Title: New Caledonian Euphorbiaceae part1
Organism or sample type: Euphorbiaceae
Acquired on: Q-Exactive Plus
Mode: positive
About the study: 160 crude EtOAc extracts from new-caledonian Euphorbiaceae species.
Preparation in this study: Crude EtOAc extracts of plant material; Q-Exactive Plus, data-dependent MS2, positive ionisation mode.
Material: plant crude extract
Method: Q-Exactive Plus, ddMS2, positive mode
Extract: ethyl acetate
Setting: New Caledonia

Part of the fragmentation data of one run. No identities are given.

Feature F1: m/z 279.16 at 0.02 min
180.0853=6
149.0232=73
98.0867=7
63.9692=100

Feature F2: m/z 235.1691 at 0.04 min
235.1699=16
179.1075=7
63.9666=100
55.0870=6

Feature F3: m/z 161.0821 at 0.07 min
161.0822=100
136.0506=4
134.0712=21
121.0638=32
120.0557=85
119.0605=18
111.0554=10
108.0558=8
107.0606=4
96.0448=22
95.0607=23
93.0451=67
92.0497=9
79.0296=14
69.0451=10
68.0500=41
67.0296=4
54.0344=12

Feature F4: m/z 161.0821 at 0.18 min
161.0822=100
134.0712=17
121.0641=21
120.0558=77
119.0605=18
111.0552=6
108.0558=6
107.0608=4
96.0447=22
95.0606=17
93.0451=62
92.0498=6
84.0021=3
79.0296=15
69.0452=5
68.0936=3
68.0501=38
54.0345=11

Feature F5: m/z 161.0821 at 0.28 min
161.0820=100
134.0711=19
121.0637=24
120.0557=74
119.0606=20
111.0551=3
108.0558=4
107.0606=3
105.0448=3
96.0447=16
95.0608=21
93.0450=57
92.0497=10
79.0295=12
69.0452=4
68.0501=40
67.0296=4
54.0345=16

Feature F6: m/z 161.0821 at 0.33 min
161.0821=100
134.0713=20
121.0638=30
120.0557=79
119.0604=15
111.0557=8
108.0560=5
107.0606=5
96.0449=23
95.0607=21
93.0451=68
92.0497=10
79.0296=14
69.0453=8
68.0501=40
67.0295=5
66.0343=5
54.0344=13

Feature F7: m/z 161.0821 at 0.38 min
161.0822=100
134.0714=20
121.0637=27
120.0559=79
119.0607=22
111.0554=9
108.0564=3
107.0605=3
105.0451=3
96.0446=24
95.0606=19
93.0451=65
92.0497=9
79.0295=13
69.0452=5
68.0500=33
67.0296=5
54.0345=10

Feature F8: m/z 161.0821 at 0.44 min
161.0822=100
134.0711=26
121.0643=26
120.0558=86
119.0606=22
111.0555=10
108.0556=5
107.0608=5
96.0446=27
95.0608=22
94.0402=3
93.0452=63
92.0499=11
79.0297=12
69.0452=10
68.0501=35
67.0298=9
54.0345=14

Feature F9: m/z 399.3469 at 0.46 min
111.0443=11
75.9226=6
71.0863=10
64.0411=100
60.0585=6

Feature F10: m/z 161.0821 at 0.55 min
161.0822=100
144.0553=4
134.0713=22
121.0638=31
120.0557=95
119.0607=23
111.0556=6
108.0560=4
107.0608=6
96.0446=25
95.0607=23
93.0451=77
92.0500=4
79.0295=10
69.0454=9
68.0501=30
67.0297=6
54.0346=18

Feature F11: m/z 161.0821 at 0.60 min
161.0821=100
134.0712=21
121.0637=30
120.0558=91
119.0606=23
111.0555=13
107.0608=8
105.0450=4
96.0447=25
95.0608=20
93.0451=73
92.0497=12
79.0294=15
69.0451=9
68.0500=43
67.0295=10
66.0346=4
54.0345=14

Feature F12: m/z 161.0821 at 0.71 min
161.0821=100
136.0503=3
134.0713=21
121.0640=32
120.0557=82
119.0606=23
111.0558=10
108.0557=5
107.0607=3
96.0447=27
95.0607=21
93.0451=74
92.0499=11
79.0294=19
69.0452=9
68.0501=37
67.0297=9
54.0346=14

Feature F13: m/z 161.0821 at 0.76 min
161.0821=100
134.0714=23
121.0639=27
120.0558=70
119.0603=19
111.0555=5
108.0562=4
107.0605=5
96.0447=22
95.0608=14
94.0531=4
93.0452=58
92.0498=10
80.0500=4
79.0295=15
68.0501=33
67.0297=4
54.0345=12

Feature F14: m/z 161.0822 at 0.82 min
161.0821=100
135.0665=5
134.0712=22
133.1015=7
121.0637=47
120.0557=72
119.0856=13
119.0606=12
105.0702=13
96.0447=10
95.0607=8
93.0451=38
92.0499=6
80.0374=7
79.0295=21
68.0501=23
67.0297=7
54.0345=6

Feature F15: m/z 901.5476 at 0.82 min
605.2396=13
574.2177=6
573.2131=27
563.2291=5
555.2017=7
546.2212=22
545.2184=100
535.2364=6
530.2299=3
529.2233=24
527.2087=5
518.2280=6
517.2234=22
501.2371=4
500.2123=5
499.2129=24
473.1921=4
69.0704=5

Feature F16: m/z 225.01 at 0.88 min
183.0171=8
178.9455=5
166.0075=7
165.0066=69
155.0221=8
150.9510=9
146.9958=10
137.0117=21
134.9561=6
118.9250=8
105.9173=6
90.9480=12
72.9376=10
71.9298=15
64.0149=7
62.0191=100
61.0113=22
55.9351=10

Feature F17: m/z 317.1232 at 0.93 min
156.0737=4
155.0702=100
145.0497=5
137.0598=59
127.0391=18
119.0494=20
109.0651=11
109.0287=7
99.0444=5
97.0287=15
93.0703=5
91.0546=8
87.0445=3
85.0289=66
81.0703=3
81.0340=5
69.0341=12
61.0291=6

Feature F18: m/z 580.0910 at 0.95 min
388.0458=12
371.0409=17
310.0131=13
294.0191=12
287.9930=14
286.0136=48
281.0100=35
275.9926=37
269.0067=16
268.0028=100
262.0136=16
215.9716=28
203.9713=13
199.9767=16
197.9610=13
187.9761=13
185.9612=36
169.9661=14

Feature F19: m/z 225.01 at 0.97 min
183.0172=12
178.9454=5
166.0077=8
165.0067=91
155.0221=11
150.9508=6
146.9960=12
137.0118=25
136.9352=5
134.9562=6
118.9251=9
90.9481=14
72.9377=8
71.9299=18
64.0150=7
62.0192=100
61.0114=18
55.9351=10

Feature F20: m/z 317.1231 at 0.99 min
179.0694=3
155.0702=100
145.0493=5
137.0599=60
127.0391=18
120.0538=3
119.0489=21
109.0649=9
109.0285=10
99.0446=3
97.0287=11
93.0701=4
91.0545=9
86.0322=3
85.0289=78
81.0339=4
69.0340=11
61.0290=3

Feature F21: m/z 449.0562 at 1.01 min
371.0428=25
305.0101=20
294.9935=37
287.0012=18
268.0030=7
263.0001=9
250.9992=10
234.9901=100
226.9995=45
218.9772=18
216.9796=23
208.9896=32
204.9616=27
198.9687=9
192.9612=33
158.9733=10
150.9510=26
137.0597=35

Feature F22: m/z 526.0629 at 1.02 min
304.0049=18
286.9966=4
285.9954=100
272.9874=5
254.9771=87
244.0335=4
94.9942=4

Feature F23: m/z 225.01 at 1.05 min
183.0172=14
166.0079=12
165.0066=100
155.0222=12
151.9590=6
150.9506=8
146.9958=14
137.0117=29
134.9563=7
118.9249=9
105.9173=7
90.9480=15
72.9376=9
71.9299=21
64.0149=7
62.0191=100
61.0113=17
55.9351=11

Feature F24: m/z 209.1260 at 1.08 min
209.1262=100
203.9381=54
186.9279=11
185.9643=25
185.9282=22
184.9683=2
167.9539=19
152.9304=3
145.0683=25
134.9198=15
121.1154=2
90.9483=3
81.0703=40
79.0549=5
79.0218=4
61.0113=3

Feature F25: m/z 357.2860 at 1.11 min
357.2859=46
341.2625=3
340.2589=30
339.2755=13
322.2487=12
245.2054=3
244.2019=55
228.1790=6
227.1753=100
226.1913=8
210.1483=2
209.1648=25
131.1179=32
115.0949=3
114.0916=92
113.1076=5
96.0811=15
69.0705=2

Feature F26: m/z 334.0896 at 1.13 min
334.0899=100
234.9897=14
224.7500=2
172.0373=11
63.9290=35
63.9255=5

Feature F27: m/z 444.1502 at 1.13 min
312.1078=3
283.0998=2
282.0970=17
264.0867=6
234.0765=7
193.0684=5
192.0655=100
191.9535=1
150.0550=13
127.0393=1
123.0444=8
97.0287=3
85.0288=6
72.0450=1
61.0291=1

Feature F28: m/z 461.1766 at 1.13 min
362.9876=59
301.8871=49
192.0657=51
168.8612=47
145.0495=96
141.0473=51
116.0036=46
114.9214=53
97.0286=100
85.0288=92
73.0289=65
69.0340=52

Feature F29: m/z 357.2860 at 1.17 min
357.2860=51
340.2604=41
339.2751=13
322.2483=7
244.2021=58
228.1784=6
227.1754=97
226.1916=5
209.1648=25
176.1413=4
144.1893=4
131.1177=35
114.0916=100
113.1072=4
96.0810=13
61.0112=5
51.0313=4

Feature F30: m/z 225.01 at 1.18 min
183.0173=14
178.9457=6
166.0077=11
165.0066=100
155.0222=14
150.9510=7
146.9958=13
137.0117=30
118.9249=9
90.9480=11
89.9402=6
81.0705=12
72.9377=8
71.9300=13
64.0149=7
62.0191=94
61.0113=15
55.9351=10

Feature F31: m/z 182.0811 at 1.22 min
182.0811=12
177.9559=2
155.9747=3
154.9467=1
154.0862=8
136.0754=5
132.9588=2
123.0442=1
114.9485=1
113.9637=2
113.0601=2
96.0528=4
95.0495=100
86.0242=2
84.9601=3
69.0705=6
67.0548=44
65.0392=2

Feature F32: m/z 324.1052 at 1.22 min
324.1050=100
316.6926=4
307.0785=17
202.2484=3
185.0418=21
178.2151=3
164.0702=52
163.0366=15
162.0531=4
161.1694=3
145.0257=28
63.9558=45
63.9522=12

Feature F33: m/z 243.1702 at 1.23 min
243.1700=1
225.1602=1
208.1330=3
131.1179=15
115.0949=4
114.0915=100
114.0645=1
113.0599=30
102.0916=1
96.0810=1
86.0686=1
85.0652=40
84.9602=2
67.0548=1

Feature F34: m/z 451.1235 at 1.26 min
309.0752=24
285.0757=32
281.0803=8
267.0645=21
255.0646=8
249.0396=8
239.0697=10
231.0284=35
219.0293=9
195.0292=41
191.0347=10
183.0294=9
177.0193=7
173.0238=9
165.0181=29
107.0494=100
65.9529=12
65.9498=6

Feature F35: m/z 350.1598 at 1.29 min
348.1716=81
271.9297=82
132.1139=74
79.0213=100

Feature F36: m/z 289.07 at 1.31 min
245.0446=4
225.0547=1
205.0495=7
187.0394=5
164.0423=1
163.0389=40
159.0437=1
151.0390=7
145.0284=4
139.0389=27
135.0436=3
123.0442=100
111.0080=1

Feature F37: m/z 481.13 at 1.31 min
468.2574=1
453.1386=1
358.1119=5
335.0939=2
332.1039=7
331.0994=23
318.0877=7
317.0843=100
293.7933=1
278.7944=1
229.0675=5
185.0422=6
155.0313=2
146.0297=2
145.0258=20
100.1320=1
85.0292=1
83.8871=1

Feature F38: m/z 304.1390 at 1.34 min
250.1073=10
208.0966=17
185.0999=6
184.0967=90
156.1018=7
151.0390=9
142.0862=100
127.0390=15
114.0916=20
109.0286=15
103.0393=5
97.0287=47
85.0288=77
81.0340=6
71.0861=11
69.0704=23
69.0341=13
60.0451=7

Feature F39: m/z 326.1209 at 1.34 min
326.1207=100
164.0687=3
124.8928=1
89.0602=16

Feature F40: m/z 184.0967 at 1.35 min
184.0967=24
156.1019=5
138.0913=8
133.0282=1
100.0762=1
97.0650=7
96.0447=1
86.0603=1
86.0241=19
71.0861=4
70.0738=3
69.0705=100
60.0450=20
58.0294=3

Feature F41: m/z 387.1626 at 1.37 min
387.1627=100
360.0974=4
342.0837=1
329.1033=1
288.2828=1
258.0658=1
225.1102=3
215.1075=1
178.0581=3
177.0547=19
165.0542=2
147.0440=1
123.0442=1
106.0434=1
71.0688=1
70.0657=36
64.0346=6
64.0308=5

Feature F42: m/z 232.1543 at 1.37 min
215.1467=2
214.1437=26
132.1019=18
115.0946=4
115.0755=3
114.0916=100
101.0601=5
97.0652=2
96.0812=4
83.0495=2
79.0217=4
69.0705=3
55.0549=4

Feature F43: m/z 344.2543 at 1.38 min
327.2263=12
326.2440=15
244.2019=13
228.1594=13
227.1753=35
226.1916=2
214.1437=3
195.1494=2
133.0860=2
131.1179=20
115.0948=3
114.0915=100
113.1074=2
101.0602=2
96.0811=5
89.0602=4
69.0704=2
65.0066=2

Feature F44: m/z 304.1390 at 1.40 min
250.1066=5
208.0961=15
184.0968=93
151.0391=32
147.0440=12
142.0862=100
127.0388=16
123.0443=12
114.0916=14
109.0290=9
103.0391=9
97.0287=41
85.0289=67
71.0861=12
69.0704=21
69.0340=13
62.0191=9
60.0450=10

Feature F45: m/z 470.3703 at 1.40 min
470.3699=51
453.3439=27
452.3592=19
358.2883=7
357.2859=49
340.2587=44
339.2752=14
322.2487=34
244.2018=49
228.1596=14
227.1752=87
226.1913=19
209.1647=40
131.1178=25
114.0915=100
113.1077=6
96.0811=20
63.9517=10

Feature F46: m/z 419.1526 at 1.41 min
419.1511=17
318.0869=9
317.0842=100
303.0847=1
229.0677=4
185.0424=4
155.0312=2
151.0388=6
116.0706=2

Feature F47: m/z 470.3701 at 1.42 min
470.3707=27
453.3472=20
452.3591=11
358.2891=18
357.2858=37
341.2633=13
340.2578=31
323.2530=10
322.2489=24
244.2018=33
228.1785=20
227.1752=73
226.1913=19
209.1647=39
131.1178=18
115.0950=11
114.0915=100
96.0811=21

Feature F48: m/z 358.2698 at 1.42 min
358.2692=9
341.2424=8
340.2581=6
322.2477=3
245.1857=15
244.2020=2
228.1592=41
227.1752=38
214.1434=3
210.1129=3
209.1645=8
132.1019=7
131.1176=7
115.0949=4
114.0915=100
114.0551=3
96.0812=9
69.0704=3

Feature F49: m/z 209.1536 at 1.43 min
209.1541=13
203.9382=33
185.9634=10
185.9276=13
167.1430=37
163.1477=19
151.1115=26
125.0962=13
123.1170=12
121.1013=100
109.1015=14
107.0858=33
99.0444=11
95.0495=30
93.0702=15
83.0860=28
83.0496=55
55.0549=32

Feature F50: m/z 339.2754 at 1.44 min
339.2753=100
322.2470=1
228.1785=1
227.1750=14
226.1909=4
209.1653=5
203.0337=6
182.1732=1
177.0556=1
163.0391=1
131.1181=3
114.0915=27
113.1075=2
96.0810=10
69.0704=1

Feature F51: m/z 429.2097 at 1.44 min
429.2101=100
422.9777=1
393.7207=1
203.0526=5
114.0914=5
91.0578=1

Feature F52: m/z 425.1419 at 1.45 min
425.1411=100
294.1030=1
293.0994=12
275.0730=1
63.9863=5

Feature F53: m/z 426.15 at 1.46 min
426.1444=100
317.0830=1
294.1024=8
293.0993=33
275.0746=2
265.0887=1
91.0545=1

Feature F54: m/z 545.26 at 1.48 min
545.2569=100
458.1664=2
458.0731=2
413.2124=3
335.0950=16
244.2023=5
227.1756=3
194.9742=2
84.8666=2

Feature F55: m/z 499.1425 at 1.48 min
499.1382=61
492.2638=2
407.9269=2
348.0980=8
347.0947=100
337.0876=3
335.0951=3
259.0786=12
203.0531=4
185.0420=2
175.0361=4
74.0948=2
73.9671=2

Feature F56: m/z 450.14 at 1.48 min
450.1363=100
338.9772=3
318.0926=6
317.0836=21
303.1042=30
261.0945=7
245.0199=3
243.0643=4
230.0423=4
153.0179=4
71.0155=3

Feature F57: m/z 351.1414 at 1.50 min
351.1409=100
301.7426=6
293.0809=5
273.9254=24
272.0975=5
263.9417=7
246.9395=7
228.9273=6
79.0218=23

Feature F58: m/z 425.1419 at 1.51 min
425.1365=100
413.0919=4
300.3376=4
293.0974=14
282.0283=3
178.8863=4
95.0866=4
51.0027=4

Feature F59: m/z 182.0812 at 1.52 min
182.0811=92
177.9565=13
164.0705=100
155.9746=25
154.0862=29
136.0757=93
132.9588=11
126.0914=23
126.0551=37
125.0598=38
123.0440=9
113.9640=12
108.0811=39
102.9483=8
95.0495=10
84.9601=11
81.0703=22
79.0545=9

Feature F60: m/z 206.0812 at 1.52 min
206.0811=37
197.0117=1
182.9146=1
179.0893=6
178.0862=100
161.0600=4
150.0913=24
150.0312=1
123.0442=5
122.0968=1
110.0604=4
108.0809=6
107.0857=1
105.0703=2
96.0449=2
95.0496=13
67.0547=6
64.9438=6

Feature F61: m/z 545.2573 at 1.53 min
545.2570=100
414.2178=1
413.2149=5
336.0975=1
335.0948=14
275.0750=2

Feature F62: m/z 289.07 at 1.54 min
271.0603=3
245.0444=3
243.0649=3
225.0541=3
205.0495=8
197.0592=2
187.0388=8
167.0339=2
164.0422=2
163.0389=37
159.0442=2
151.0390=4
145.0284=4
139.0389=35
135.0440=4
124.0478=3
123.0442=100
95.0494=2

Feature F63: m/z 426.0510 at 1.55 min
345.0010=8
343.9976=79
343.9585=3
316.0012=11
314.9948=22
293.0996=4
283.1002=17
265.0025=13
247.9939=4
246.9925=100
246.9677=4
241.9876=22
240.9789=4
237.9559=46
223.9765=35
217.9896=8
185.0396=3
163.0390=4

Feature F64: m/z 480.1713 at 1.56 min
172.0400=1
170.0539=5
169.0495=100
145.0493=2
137.0233=46
133.0495=5
127.0392=3
115.0393=7
100.9620=1
97.0288=9
85.0288=17
73.0291=10
69.0341=6
65.9381=1
64.0622=20
61.0291=2
57.0341=3
55.0185=2

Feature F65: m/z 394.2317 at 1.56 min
394.2314=100
377.2045=1
376.2213=1
267.1867=2
266.1837=29
64.0894=1
64.0856=1

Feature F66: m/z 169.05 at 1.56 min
169.0495=69
151.0390=30
141.0545=17
138.0265=4
137.0233=100
134.9197=8
127.0391=6
123.1169=4
123.0440=5
110.0366=4
109.0286=7
93.0704=3
85.0288=4
83.0497=6
81.0704=4
79.0217=4
64.0106=5
61.0114=6

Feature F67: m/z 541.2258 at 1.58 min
541.2254=100
417.1371=3
410.1876=1
409.1833=12
335.0952=5
317.0839=1
247.1307=1
229.1205=1
64.0579=5
64.0543=2

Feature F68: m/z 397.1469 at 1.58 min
397.1468=100
378.2363=13
267.1863=4
266.1844=3
235.0938=4
201.1213=3
162.0545=3

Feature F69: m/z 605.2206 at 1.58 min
605.2213=78
443.1679=100
442.1603=11
428.1442=6
427.1370=43
411.1410=10
376.9478=4
375.4610=5
364.1673=5
351.8368=5
300.3408=5
96.8565=5
81.9998=5
78.9993=4
64.0707=59
58.9674=4
53.9068=5

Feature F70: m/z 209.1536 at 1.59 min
209.1532=6
203.9382=19
191.1430=8
185.9280=7
153.0910=20
149.0959=8
135.0804=6
133.1011=7
121.1014=10
109.0650=100
107.0856=9
99.0444=22
95.0495=11
93.0703=7
83.0497=7
81.0704=6
71.0496=6
57.0706=6

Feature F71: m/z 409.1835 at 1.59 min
409.1830=100
379.1719=2
241.9555=2
200.8371=2
152.9998=2
83.8987=1
54.0271=2

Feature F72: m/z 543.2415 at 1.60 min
543.2412=100
525.2318=3
411.1988=6
335.0943=12
206.7878=1
165.8500=1
86.0648=2

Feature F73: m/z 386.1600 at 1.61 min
386.1544=1
329.1016=10
322.2496=2
234.1127=4
225.1105=1
207.0657=2
178.0581=3
177.0546=56
165.0546=9
147.0437=4
123.0441=9
114.0914=8
71.0690=2
70.0657=100
64.0151=4

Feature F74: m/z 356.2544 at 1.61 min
338.2437=2
244.2017=6
228.1592=2
227.1753=13
226.1908=3
208.1332=21
207.1490=2
190.1227=5
131.1179=11
115.0948=3
114.0915=100
113.1076=2
113.0600=9
112.0760=2
96.0811=6
85.0653=14
69.0703=3
64.0106=4
